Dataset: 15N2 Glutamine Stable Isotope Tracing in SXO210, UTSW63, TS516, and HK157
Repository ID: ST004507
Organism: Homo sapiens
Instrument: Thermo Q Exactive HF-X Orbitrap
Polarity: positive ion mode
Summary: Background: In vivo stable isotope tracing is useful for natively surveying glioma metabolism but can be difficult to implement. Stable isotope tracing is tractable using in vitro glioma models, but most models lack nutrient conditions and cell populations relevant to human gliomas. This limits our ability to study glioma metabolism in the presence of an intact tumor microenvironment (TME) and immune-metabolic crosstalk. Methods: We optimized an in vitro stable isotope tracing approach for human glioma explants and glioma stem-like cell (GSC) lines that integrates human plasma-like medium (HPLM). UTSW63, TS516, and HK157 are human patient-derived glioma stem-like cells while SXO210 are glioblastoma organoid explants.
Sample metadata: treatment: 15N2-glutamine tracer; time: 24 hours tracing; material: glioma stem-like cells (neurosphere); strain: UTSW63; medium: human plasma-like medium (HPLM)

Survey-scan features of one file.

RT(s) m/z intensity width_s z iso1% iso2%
776 84.081 3.3e5 22 1 6 -
782 118.086 2.6e6 11 - - -
782 89.071 2.3e6 4 1 3 -
784 122.081 8.2e6 13 - - -
784 171.148 4.7e5 74 - - -
784 83.060 3.9e5 8 - - -
791 89.071 2.1e6 7 - - -
795 89.071 2.3e6 6 - - -
795 162.034 4.9e5 67 1 4 -
795 170.128 3.1e5 207 - - -
796 122.081 9.0e6 14 - - -
797 468.852 2.6e5 188 - - -
799 390.875 3.2e5 177 - - -
801 89.071 2.4e6 14 - - -
801 104.070 5.7e5 122 - - -
801 374.902 3.9e5 173 - - -
804 150.112 3.2e5 43 - - -
810 175.119 8.8e6 25 1 3 -
815 122.081 9.3e6 9 - - -
818 118.086 2.8e6 20 - - -
822 122.081 8.0e6 6 - - -
822 88.075 5.8e5 66 - - -
823 452.879 3.1e5 183 - - -
826 122.081 8.4e6 12 - - -
831 89.071 2.4e6 9 - - -
832 118.086 2.7e6 14 - - -
832 463.145 3.5e5 297 - - -
832 447.114 2.7e5 241 - - -
834 122.081 8.6e6 8 - - -
834 131.081 4.4e5 199 - - -
837 89.071 2.3e6 6 - - -
837 204.044 2.3e6 94 - - -
838 74.060 2.9e5 324 - - -
839 375.936 3.6e5 186 - - -
840 122.081 8.7e6 12 - - -
846 89.071 2.3e6 8 1 2 -
846 162.034 7.2e5 50 - - -
847 118.086 2.7e6 15 - - -
847 150.112 3.2e5 62 - - -
848 175.118 5.8e5 11 - - -
853 429.087 6.3e5 388 - - -
856 298.943 3.2e5 146 - - -
859 122.081 8.0e6 6 - - -
861 122.081 8.8e6 5 - - -
861 186.034 4.6e6 116 - - -
861 118.086 2.7e6 19 - - -
861 89.071 2.4e6 13 - - -
861 240.010 2.8e5 83 - - -
863 222.000 4.5e5 146 - - -
863 95.060 3.0e5 349 - - -
864 162.034 8.0e5 21 - - -
865 122.081 8.4e6 9 - - -
865 118.086 2.4e6 5 - - -
868 123.055 3.3e5 272 - - -
870 204.044 2.5e6 27 - - -
870 445.118 1.6e6 388 1 28 -
870 462.145 1.2e6 359 - - -
870 171.148 5.6e5 11 - - -
870 221.083 3.9e5 299 1 8 -
889 221.084 3.0e6 6 1 3 5
889 371.100 2.4e6 11 1 22 -
889 295.102 1.4e6 11 1 5 8
889 355.069 7.4e5 11 - - -
889 311.133 4.0e5 10 1 4 8
889 137.132 3.9e5 11 1 7 -
889 81.070 3.9e5 4 1 4 -
889 385.152 3.6e5 12 - - -
889 462.145 2.8e5 13 - - -
889 222.083 2.8e5 6 1 4 6
898 81.070 3.8e5 5 - - -
901 81.044 2.6e5 5 1 4 -
903 149.044 3.9e5 9 - - -
903 122.081 3.1e5 9 - - -
909 114.073 4.9e5 16 - - -
911 119.081 2.8e5 16 - - -
915 239.094 2.9e6 41 - - -
915 124.086 2.6e5 10 - - -
918 84.081 2.7e5 15 1 6 -
924 114.073 8.3e5 12 - - -
924 81.044 6.7e5 6 - - -
926 149.044 1.2e6 17 - - -
926 297.081 2.6e5 13 - - -
927 221.084 1.9e7 21 1 3 7
927 371.100 1.0e7 23 1 19 13
927 355.069 3.3e6 23 - - -
927 207.032 2.0e6 15 1 3 8
927 311.133 1.2e6 29 - - -
927 296.101 1.1e6 17 - - -
927 404.175 7.3e5 10 1 12 8
927 328.160 6.6e5 29 - - -
927 209.011 4.7e5 19 - - -
927 357.065 4.5e5 22 1 15 -
927 119.081 4.3e5 20 - - -
927 313.112 4.1e5 28 - - -
928 222.083 2.0e6 21 1 5 5
928 81.070 1.9e6 22 1 5 -
928 137.132 1.7e6 22 1 7 -
928 74.060 7.0e5 7 - - -
928 356.068 6.2e5 22 - - -
928 188.091 4.4e5 10 - - -
928 240.094 3.5e5 35 - - -
928 226.041 3.3e5 16 - - -
928 95.085 3.2e5 21 - - -
928 147.065 3.0e5 16 - - -
930 139.111 5.9e5 23 - - -
931 295.103 1.1e7 16 1 4 8
931 402.178 5.6e6 14 1 18 -
931 225.042 2.9e6 15 1 4 7
931 281.050 1.5e6 13 - - -
931 149.044 1.1e6 5 - - -
932 445.118 4.9e6 10 - - -
932 369.121 4.3e6 16 1 17 16
932 385.152 3.3e6 15 1 20 14
932 219.026 7.4e5 10 - - -
932 464.141 7.0e5 10 1 24 7
933 429.087 2.0e6 10 1 30 16
933 223.063 1.6e6 14 - - -
933 248.058 1.1e6 10 1 4 -
933 162.033 7.3e5 8 - - -
933 204.044 5.4e5 8 - - -
933 149.023 4.8e5 9 - - -
933 114.091 3.6e5 8 - - -
933 102.091 2.8e5 12 - - -
